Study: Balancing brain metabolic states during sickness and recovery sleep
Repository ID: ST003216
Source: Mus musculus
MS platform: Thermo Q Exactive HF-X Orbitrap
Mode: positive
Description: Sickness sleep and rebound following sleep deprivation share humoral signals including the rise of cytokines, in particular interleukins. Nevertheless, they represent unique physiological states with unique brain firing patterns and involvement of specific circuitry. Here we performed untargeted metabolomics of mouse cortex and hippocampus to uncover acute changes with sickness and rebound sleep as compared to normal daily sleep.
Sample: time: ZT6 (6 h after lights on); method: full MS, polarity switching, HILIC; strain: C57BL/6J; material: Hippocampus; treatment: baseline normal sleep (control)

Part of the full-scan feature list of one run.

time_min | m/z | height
17.72 | 176.9666 | 8.9e5
17.72 | 176.9902 | 7.4e5
17.72 | 212.0891 | 5.1e5
17.72 | 352.9231 | 4.8e5
17.72 | 536.8843 | 4.5e5
17.72 | 193.9927 | 3.7e5
17.72 | 193.9749 | 2.6e5
17.75 | 132.1019 | 1.9e6
17.83 | 132.1019 | 2.3e6
17.83 | 352.9473 | 3.6e5
17.85 | 104.0705 | 4.3e6
17.88 | 176.9738 | 1.1e6
17.88 | 194.0008 | 6.4e5
17.92 | 122.0811 | 2.6e6
17.92 | 352.9230 | 4.3e5
17.94 | 212.0894 | 5.3e5
17.94 | 193.9929 | 3.4e5
17.96 | 176.9508 | 4.9e5
18.00 | 704.8622 | 2.6e6
18.02 | 194.0845 | 4.8e6
18.03 | 171.1127 | 2.9e6
18.05 | 98.9841 | 1.3e6
18.05 | 176.9891 | 5.9e5
18.07 | 176.9518 | 7.6e5
18.07 | 280.9934 | 7.0e5
18.09 | 176.9671 | 8.0e5
18.11 | 135.1015 | 2.5e6
18.11 | 143.1066 | 1.6e6
18.13 | 352.8826 | 2.9e5
18.17 | 122.0811 | 2.4e6
18.18 | 212.0707 | 4.4e5
18.22 | 98.9841 | 1.2e6
18.26 | 171.1127 | 3.1e6
18.26 | 122.0811 | 2.3e6
18.26 | 550.8680 | 8.8e5
18.26 | 904.7710 | 4.2e5
18.28 | 123.0403 | 4.4e5
18.30 | 176.9901 | 7.5e5
18.30 | 176.9747 | 6.7e5
18.30 | 212.1193 | 4.5e5
18.30 | 212.0689 | 3.9e5
18.30 | 352.8787 | 2.6e5
18.35 | 880.8260 | 9.4e5
18.37 | 195.0011 | 4.6e5
18.37 | 352.9243 | 3.8e5
18.39 | 176.9668 | 7.7e5
18.39 | 352.9225 | 4.3e5
18.39 | 193.9928 | 3.0e5
18.41 | 392.9146 | 2.6e5
18.45 | 135.1015 | 2.4e6
18.45 | 212.0890 | 4.6e5
18.47 | 194.0845 | 4.1e6
18.47 | 728.8063 | 5.6e5
18.49 | 88.2322 | 4.9e5
18.49 | 257.9774 | 4.0e5
18.49 | 530.9028 | 3.9e5
18.49 | 88.2331 | 3.8e5
18.52 | 176.9754 | 1.3e6
18.52 | 176.9769 | 5.7e5
18.52 | 176.9781 | 3.0e5
18.54 | 124.0968 | 3.7e6
18.54 | 135.1015 | 3.5e6
18.54 | 122.0811 | 3.4e6
18.54 | 214.0907 | 2.7e6
18.54 | 114.0662 | 2.4e6
18.54 | 130.0498 | 2.4e6
18.54 | 143.1066 | 2.1e6
18.54 | 152.1281 | 2.0e6
18.54 | 136.0215 | 1.6e6
18.54 | 115.0753 | 1.5e6
18.54 | 86.0600 | 1.5e6
18.54 | 98.9841 | 1.5e6
18.54 | 129.0909 | 1.3e6
18.54 | 101.0597 | 1.1e6
18.54 | 259.9662 | 6.7e5
18.54 | 196.0019 | 5.2e5
18.54 | 113.0596 | 4.5e5
18.54 | 111.0804 | 4.3e5
18.54 | 129.1273 | 4.0e5
18.54 | 160.1331 | 3.0e5
18.54 | 146.1175 | 2.5e5
18.56 | 369.9613 | 9.7e5
18.56 | 119.0855 | 3.9e5
18.58 | 176.9511 | 6.6e5
18.60 | 212.0983 | 1.1e6
18.60 | 194.0008 | 6.0e5
18.62 | 239.1388 | 3.0e6
18.62 | 374.9046 | 4.4e5
18.64 | 194.0845 | 5.7e6
18.64 | 104.0705 | 5.0e6
18.64 | 158.9606 | 3.5e6
18.64 | 217.9977 | 3.4e6
18.64 | 171.1127 | 3.1e6
18.64 | 132.1018 | 3.0e6
18.64 | 122.0810 | 3.0e6
18.64 | 124.0869 | 8.6e5
18.65 | 235.9662 | 1.6e6
18.65 | 213.0947 | 3.3e5
18.67 | 135.1014 | 2.8e6
18.67 | 552.8442 | 1.6e6
18.67 | 217.1796 | 3.6e5
18.67 | 193.9934 | 2.8e5
18.69 | 176.9888 | 5.7e5
18.71 | 552.8566 | 1.4e6
18.71 | 728.8226 | 6.7e5
18.73 | 97.0648 | 3.4e5
18.73 | 236.9502 | 2.7e5
18.75 | 130.0499 | 1.9e6
18.75 | 176.9525 | 7.3e5
18.75 | 153.1273 | 3.1e5
18.77 | 124.0968 | 2.5e6
18.80 | 135.1015 | 2.6e6
18.80 | 176.9911 | 5.6e5
18.82 | 376.8927 | 1.2e6
18.82 | 176.9758 | 7.3e5
18.82 | 176.9675 | 7.2e5
18.82 | 212.1010 | 4.9e5
18.82 | 194.0030 | 2.9e5
18.82 | 195.1015 | 2.5e5
18.84 | 212.0894 | 4.8e5
18.84 | 411.9173 | 4.3e5
18.84 | 352.9245 | 3.4e5
18.90 | 122.0811 | 2.4e6
18.90 | 132.1018 | 1.9e6
18.94 | 135.1015 | 2.5e6
18.94 | 212.1184 | 3.4e5
18.95 | 176.9735 | 1.4e6
18.95 | 212.0981 | 1.2e6
18.95 | 194.0005 | 7.2e5
18.95 | 212.1024 | 3.3e5
18.97 | 394.8909 | 8.1e5
18.97 | 212.1021 | 4.0e5
18.97 | 393.9195 | 3.9e5
19.01 | 212.0894 | 4.2e5
19.01 | 212.1215 | 3.2e5
19.03 | 220.1819 | 3.6e5
19.03 | 574.8386 | 2.7e5
19.09 | 574.8261 | 3.9e5
19.09 | 398.8747 | 3.2e5
19.14 | 104.0706 | 4.3e6
19.14 | 396.8986 | 4.8e5
19.14 | 119.0395 | 4.1e5
19.18 | 122.0811 | 2.8e6
19.18 | 143.0396 | 4.8e5
19.20 | 271.9747 | 3.4e5
19.20 | 416.8729 | 3.3e5
19.20 | 236.9089 | 2.7e5
19.20 | 212.0902 | 2.6e5
19.22 | 254.9483 | 6.5e5
19.22 | 236.9378 | 4.6e5
19.22 | 253.9642 | 3.2e5
19.22 | 374.8942 | 2.6e5
19.24 | 220.9350 | 8.9e5
19.24 | 212.0703 | 3.1e5
19.26 | 132.1019 | 3.0e6
19.26 | 223.0635 | 1.4e6
19.26 | 234.1851 | 9.3e5
19.26 | 201.1485 | 5.3e5
19.26 | 220.1330 | 5.1e5
19.26 | 304.2479 | 4.9e5
19.26 | 383.2172 | 3.4e5
19.28 | 161.0961 | 8.4e5
19.28 | 229.1798 | 3.2e5
19.28 | 230.2477 | 2.7e5
19.28 | 290.2685 | 2.5e5
19.30 | 327.2526 | 5.1e6
19.30 | 488.3940 | 4.6e6
19.30 | 228.1957 | 1.2e6
19.30 | 244.2270 | 2.9e5
19.30 | 310.2009 | 2.7e5
19.32 | 355.2839 | 5.5e6
19.32 | 663.4530 | 1.7e6
19.32 | 383.3151 | 1.6e6
19.32 | 224.2008 | 8.4e5
19.32 | 228.2321 | 7.0e5
19.32 | 191.0855 | 6.4e5
19.32 | 419.3151 | 6.1e5
19.32 | 276.9302 | 5.9e5
19.32 | 310.3100 | 5.8e5
19.32 | 680.4794 | 4.9e5
19.32 | 282.2787 | 4.7e5
19.32 | 275.1751 | 4.6e5
19.32 | 256.2632 | 3.7e5
19.32 | 521.3808 | 3.6e5
19.32 | 284.2945 | 3.3e5
19.32 | 447.3464 | 3.3e5
19.32 | 209.1900 | 3.2e5
19.32 | 210.1852 | 2.9e5
19.32 | 321.3149 | 2.9e5
19.32 | 197.1535 | 2.7e5
19.32 | 565.3857 | 2.7e5
19.32 | 194.1539 | 2.6e5
19.32 | 198.1852 | 2.5e5
19.33 | 647.4580 | 1.8e6
19.33 | 247.1803 | 1.8e6
19.33 | 233.1899 | 1.7e6
19.33 | 572.4879 | 1.2e6
19.33 | 250.1800 | 6.8e5
19.33 | 200.2008 | 5.5e5
19.33 | 249.1959 | 5.4e5
19.33 | 172.1695 | 4.2e5
19.33 | 186.1852 | 3.2e5
19.35 | 219.0474 | 5.5e5
19.35 | 236.0738 | 3.8e5
19.35 | 205.1587 | 3.6e5
19.35 | 222.1851 | 2.9e5
19.37 | 250.9876 | 1.2e6
19.37 | 311.1639 | 3.1e5
19.39 | 144.9822 | 2.9e6
19.39 | 122.0964 | 6.3e5
19.39 | 268.0141 | 4.3e5
19.39 | 261.1959 | 2.4e5
19.45 | 193.0971 | 2.5e5
19.47 | 195.1128 | 4.6e5
19.53 | 128.1070 | 4.9e6
19.60 | 104.0706 | 2.4e6
19.70 | 135.1015 | 2.6e6
19.77 | 194.0845 | 2.0e6
19.85 | 902.8163 | 1.2e6
19.87 | 876.8006 | 3.5e5
19.89 | 202.1801 | 4.4e5
20.14 | 128.1070 | 5.0e6
20.16 | 124.0870 | 4.2e6
20.18 | 194.0845 | 1.6e6
20.35 | 85.0760 | 1.3e6
20.35 | 112.0869 | 2.8e5
20.41 | 194.0845 | 1.5e6
20.52 | 239.1389 | 3.3e6
20.54 | 112.0869 | 5.2e5
20.54 | 85.0760 | 5.0e5
20.54 | 110.0713 | 4.5e5
20.54 | 122.0713 | 3.3e5
20.73 | 85.0760 | 3.0e6
20.73 | 83.0603 | 1.6e6
20.73 | 98.0713 | 9.8e5
20.73 | 99.0552 | 8.2e5
20.73 | 112.0869 | 6.7e5
20.73 | 110.0713 | 5.5e5
20.73 | 84.0556 | 4.5e5
20.73 | 97.0760 | 4.0e5
20.73 | 87.0553 | 2.8e5
20.93 | 85.0760 | 4.6e5
20.96 | 125.0709 | 3.1e6
20.98 | 239.1388 | 4.2e6
21.06 | 194.0845 | 1.4e6
21.29 | 104.1069 | 7.7e5
21.46 | 217.1070 | 2.2e6
21.46 | 85.0760 | 4.0e5
21.58 | 194.0845 | 1.6e6
21.63 | 239.1389 | 4.8e6
21.63 | 125.0709 | 3.6e6
21.65 | 85.0760 | 9.1e5
21.69 | 100.0756 | 8.5e5
21.79 | 132.1019 | 1.3e6
21.81 | 135.1015 | 2.9e6
21.88 | 194.0845 | 1.8e6
21.98 | 194.0845 | 1.8e6
22.02 | 98.0713 | 1.8e6
22.02 | 140.0819 | 1.2e6
22.02 | 137.0822 | 8.0e5
22.02 | 122.0713 | 6.6e5
22.02 | 179.0928 | 6.0e5
22.02 | 152.0819 | 4.8e5
22.02 | 123.0665 | 4.5e5
22.02 | 165.0772 | 4.5e5
22.02 | 125.0822 | 4.3e5
22.02 | 126.0662 | 3.6e5
22.02 | 154.0975 | 3.3e5
22.02 | 164.0931 | 3.2e5
22.02 | 167.0928 | 3.1e5
22.02 | 156.0768 | 2.9e5
22.02 | 138.0662 | 2.8e5
22.04 | 166.0975 | 1.2e6
22.06 | 136.0870 | 4.1e5
22.06 | 163.0978 | 3.4e5
22.07 | 85.0760 | 1.1e6
22.07 | 112.0869 | 8.3e5
22.07 | 110.0713 | 8.2e5
22.07 | 97.0761 | 5.1e5
22.07 | 126.1026 | 4.1e5
22.07 | 111.0917 | 2.5e5
22.13 | 135.1015 | 2.9e6
22.15 | 217.1070 | 2.2e6
22.32 | 194.0846 | 2.1e6
22.34 | 85.0760 | 1.6e6
22.34 | 98.0713 | 9.8e5
22.34 | 112.0869 | 7.6e5
22.34 | 110.0713 | 6.1e5
22.34 | 97.0761 | 4.9e5
22.34 | 122.0713 | 4.1e5
22.34 | 103.0866 | 4.0e5
22.34 | 137.0823 | 3.2e5
22.34 | 136.0870 | 2.8e5
22.34 | 163.0979 | 2.6e5
22.38 | 135.1016 | 3.0e6
22.44 | 85.0760 | 1.2e6
22.44 | 110.0713 | 4.4e5
22.55 | 136.0216 | 1.1e6
22.57 | 239.1389 | 4.9e6
22.59 | 194.0845 | 2.3e6
22.67 | 194.0845 | 2.2e6
22.72 | 85.0760 | 1.1e6
22.80 | 239.1389 | 4.8e6
22.86 | 98.0713 | 1.8e6
22.86 | 140.0818 | 1.2e6
22.86 | 112.0869 | 8.1e5
22.86 | 137.0821 | 7.8e5
22.86 | 110.0712 | 6.7e5
22.86 | 73.0760 | 5.7e5
22.86 | 122.0712 | 5.3e5
22.86 | 97.0760 | 4.4e5
22.86 | 152.0818 | 4.4e5
22.86 | 126.0661 | 4.0e5
22.86 | 125.0821 | 4.0e5
22.86 | 136.0869 | 3.8e5
22.86 | 128.0819 | 3.8e5
22.86 | 138.0662 | 3.7e5
22.86 | 156.0768 | 3.6e5
22.86 | 154.0974 | 3.3e5
22.86 | 165.0770 | 3.2e5
22.86 | 167.0926 | 2.9e5
22.86 | 127.0865 | 2.9e5
22.86 | 142.0611 | 2.9e5
22.86 | 103.0865 | 2.8e5
22.86 | 87.0553 | 2.7e5
22.86 | 123.0665 | 2.5e5
22.86 | 117.0658 | 2.5e5
22.93 | 194.0845 | 2.4e6
23.13 | 194.0846 | 2.5e6
23.13 | 86.0600 | 9.2e5
23.13 | 140.0819 | 6.3e5
23.13 | 122.0713 | 4.8e5
23.13 | 137.0822 | 3.8e5
23.13 | 179.0928 | 3.7e5
23.13 | 123.0665 | 3.0e5
23.13 | 152.0818 | 2.5e5
23.18 | 98.0713 | 1.2e6
23.18 | 110.0713 | 5.3e5
23.22 | 85.0760 | 1.7e6
23.22 | 103.0866 | 5.5e5
23.28 | 135.1015 | 3.2e6
23.32 | 194.0845 | 2.8e6
23.32 | 114.0662 | 1.3e6
23.32 | 136.0216 | 1.2e6
23.34 | 239.1389 | 4.8e6
23.39 | 85.0760 | 8.3e5
23.41 | 152.1281 | 1.6e6
23.45 | 194.0846 | 2.7e6
23.45 | 86.0600 | 9.4e5
23.51 | 239.1389 | 4.8e6
23.55 | 125.0709 | 3.6e6
23.58 | 85.0760 | 1.9e6
23.58 | 114.0662 | 1.3e6
23.58 | 103.0866 | 5.6e5
23.58 | 84.0556 | 5.0e5
23.60 | 98.0713 | 9.5e5
23.60 | 112.0869 | 6.3e5
23.60 | 110.0713 | 5.2e5
23.60 | 97.0760 | 3.8e5
23.60 | 122.0713 | 3.6e5
23.64 | 194.0846 | 3.1e6
23.66 | 239.1389 | 4.6e6
23.70 | 86.0600 | 9.4e5
23.74 | 152.1281 | 1.6e6
23.85 | 194.0845 | 3.2e6
23.95 | 104.0706 | 3.9e6
24.06 | 239.1388 | 4.7e6
24.06 | 125.0709 | 3.5e6
24.06 | 130.1590 | 2.0e6
24.10 | 85.0760 | 1.1e6
24.12 | 98.0713 | 2.3e6
24.12 | 140.0818 | 1.6e6
24.12 | 122.0713 | 1.3e6
24.12 | 110.0713 | 1.2e6
24.12 | 112.0869 | 1.2e6
24.12 | 113.0709 | 1.2e6
24.12 | 137.0822 | 1.1e6
24.12 | 86.0600 | 9.4e5
24.12 | 84.0556 | 7.3e5
24.12 | 136.0869 | 7.2e5
24.12 | 165.0771 | 6.7e5
24.12 | 152.0818 | 6.5e5
24.12 | 138.0662 | 6.4e5
24.12 | 126.0662 | 5.9e5
24.12 | 95.0603 | 5.7e5
24.12 | 97.0760 | 5.4e5
24.12 | 125.0821 | 5.1e5
24.12 | 167.0927 | 4.5e5
24.12 | 128.0819 | 4.1e5
24.12 | 111.0553 | 4.1e5
24.12 | 176.0926 | 4.0e5
24.12 | 150.0661 | 3.4e5
24.12 | 206.1031 | 3.3e5
24.12 | 209.1033 | 3.3e5
24.12 | 117.0658 | 3.0e5
24.12 | 100.0505 | 3.0e5
24.12 | 148.0869 | 2.7e5
24.12 | 87.0553 | 2.5e5
24.12 | 141.0659 | 2.5e5
24.16 | 124.0969 | 1.4e6
